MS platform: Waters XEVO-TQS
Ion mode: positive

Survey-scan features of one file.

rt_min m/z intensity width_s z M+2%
4.93 142.395 2.8e6 10 - -
4.93 124.656 2.8e6 7 - -
4.93 195.356 2.4e6 5 - -
4.93 173.455 2.2e6 7 - -
4.95 97.950 4.6e6 168 - -
4.95 55.809 3.6e6 22 - -
4.96 142.908 7.2e6 34 - -
4.96 143.292 5.9e6 60 - -
4.96 166.794 3.7e6 29 - -
4.96 160.647 3.2e6 7 - -
4.96 157.381 2.7e6 23 - -
4.98 140.794 4.6e6 83 - -
4.98 166.154 4.3e6 71 - -
4.98 97.374 3.6e6 14 - -
4.98 125.937 3.1e6 18 - -
4.98 165.642 2.7e6 20 - -
4.98 61.188 2.4e6 16 - -
5.00 142.587 5.2e6 60 - -
5.00 115.818 3.9e6 26 - -
5.00 182.996 3.6e6 8 - -
5.00 126.257 3.6e6 31 - -
5.00 165.706 3.2e6 38 - -
5.01 142.844 6.9e6 71 - -
5.01 145.277 3.8e6 46 - -
5.01 85.205 3.4e6 72 - -
5.01 143.612 3.0e6 13 - -
5.03 143.100 7.0e6 38 - -
5.03 121.710 4.3e6 126 - -
5.03 124.784 4.1e6 39 - -
5.03 115.882 3.7e6 81 - -
5.03 97.566 3.7e6 24 - -
5.03 116.074 3.7e6 55 - -
5.03 121.005 2.8e6 29 - -
5.03 181.908 2.4e6 12 - -
5.03 121.262 2.3e6 11 - -
5.05 96.733 3.6e6 63 - -
5.05 112.936 2.9e6 40 - -
5.05 181.972 2.8e6 9 - -
5.05 97.310 2.7e6 15 - -
5.05 126.129 2.4e6 5 - -
